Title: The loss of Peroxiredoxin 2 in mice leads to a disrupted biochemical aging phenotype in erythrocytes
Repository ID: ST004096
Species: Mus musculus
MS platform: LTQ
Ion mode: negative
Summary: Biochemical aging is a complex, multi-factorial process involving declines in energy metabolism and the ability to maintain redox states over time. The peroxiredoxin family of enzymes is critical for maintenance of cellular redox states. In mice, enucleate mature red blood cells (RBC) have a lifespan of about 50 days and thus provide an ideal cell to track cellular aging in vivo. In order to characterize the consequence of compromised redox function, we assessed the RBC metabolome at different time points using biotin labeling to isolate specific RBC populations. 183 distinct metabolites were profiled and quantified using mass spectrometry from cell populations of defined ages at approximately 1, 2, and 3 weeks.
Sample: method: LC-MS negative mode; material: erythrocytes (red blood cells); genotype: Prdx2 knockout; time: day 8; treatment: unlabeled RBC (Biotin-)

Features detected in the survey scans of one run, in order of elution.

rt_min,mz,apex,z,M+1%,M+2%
5.64,275.3,6.7e3,-,-,-
5.64,865.7,4.5e3,-,-,-
5.64,750.6,2.6e3,-,-,-
5.65,836.6,1.3e4,1,42,-
5.65,615.2,1.2e4,-,-,-
5.65,212.2,1.2e4,-,-,-
5.65,418.4,1.2e4,-,-,-
5.65,394.8,1.0e4,-,-,-
5.65,818.4,9.0e3,-,-,-
5.65,268.5,8.0e3,-,-,-
5.65,822.5,7.0e3,-,-,-
5.65,226.2,6.9e3,-,-,-
5.65,802.1,5.9e3,-,-,-
5.65,630.2,5.2e3,-,-,-
5.65,537.6,4.9e3,-,-,-
5.65,274.3,4.1e3,-,-,-
5.65,686.9,1.5e4,-,-,-
5.65,187.2,1.5e4,-,-,-
5.65,180.2,1.0e4,-,-,-
5.65,395.5,1.0e4,-,-,-
5.65,344.1,1.0e4,-,-,-
5.65,400.8,9.2e3,-,-,-
5.65,565.4,9.2e3,-,-,-
5.65,371.7,8.9e3,-,-,-
5.65,985.5,8.3e3,-,-,-
5.65,356.8,8.0e3,-,-,-
5.65,397.7,7.2e3,-,-,-
5.65,537.3,7.2e3,-,-,-
5.65,953.9,6.7e3,-,-,-
5.65,930.7,6.0e3,-,-,-
5.65,793.5,5.9e3,-,-,-
5.65,596.6,5.3e3,-,-,-
5.65,751.1,4.6e3,-,-,-
5.66,732.6,1.0e4,1,61,-
5.66,843.2,9.8e3,1,40,-
5.66,828.7,6.4e3,-,-,-
5.66,480.3,5.8e3,-,-,-
5.66,730.3,5.2e3,-,-,-
5.66,766.3,3.8e3,-,-,-
5.67,222.2,1.3e4,-,-,-
5.67,904.0,7.9e3,-,-,-
5.67,160.1,5.7e3,-,-,-
5.67,896.2,5.2e3,-,-,-
5.67,434.6,4.8e3,-,-,-
5.67,462.4,4.4e3,-,-,-
5.67,193.4,4.1e3,-,-,-
5.67,218.1,3.2e3,-,-,-
5.67,672.6,2.8e3,-,-,-
5.67,349.3,1.3e4,-,-,-
5.67,420.4,1.2e4,-,-,-
5.67,375.2,9.8e3,-,-,-
5.67,464.5,8.4e3,-,-,-
5.67,258.5,7.5e3,-,-,-
5.67,675.0,5.9e3,-,-,-
5.67,863.2,4.3e3,-,-,-
5.67,669.4,4.2e3,-,-,-
5.68,561.6,1.4e4,-,-,-
5.68,423.4,1.4e4,-,-,-
5.68,548.3,1.2e4,-,-,-
5.68,441.4,1.0e4,-,-,-
5.68,393.5,9.7e3,-,-,-
5.68,894.1,9.4e3,-,-,-
5.68,412.7,8.0e3,-,-,-
5.68,314.3,8.0e3,-,-,-
5.68,658.8,6.8e3,-,-,-
5.68,426.5,6.4e3,-,-,-
5.68,291.3,5.9e3,-,-,-
5.68,457.2,5.4e3,-,-,-
5.68,545.5,5.4e3,-,-,-
5.68,710.1,5.1e3,-,-,-
5.68,627.0,4.8e3,-,-,-
5.68,307.3,4.7e3,-,-,-
5.68,443.2,4.0e3,-,-,-
5.68,597.9,3.7e3,-,-,-
5.68,581.0,3.1e3,-,-,-
5.69,505.9,1.2e4,-,-,-
5.69,717.0,1.2e4,-,-,-
5.69,675.9,1.0e4,-,-,-
5.69,741.6,9.4e3,-,-,-
5.69,495.8,8.8e3,-,-,-
5.69,191.2,8.0e3,-,-,-
5.69,193.1,7.1e3,-,-,-
5.69,707.9,6.9e3,-,-,-
5.69,597.3,4.8e3,-,-,-
5.69,432.4,4.0e3,-,-,-
5.69,610.5,3.2e3,-,-,-
5.69,363.6,1.4e4,-,-,-
5.69,693.8,7.7e3,-,-,-
5.69,495.3,7.6e3,-,-,-
5.69,195.1,7.4e3,-,-,-
5.69,425.4,6.0e3,-,-,-
5.69,793.7,6.0e3,-,-,-
5.69,437.3,5.1e3,-,-,-
5.69,384.6,4.7e3,-,-,-
5.69,784.8,2.8e3,-,-,-
5.70,259.1,1.4e4,-,-,-
5.70,765.3,1.3e4,-,-,-
5.70,868.2,1.1e4,-,-,-
5.70,690.0,7.7e3,-,-,-
5.70,708.8,7.7e3,-,-,-
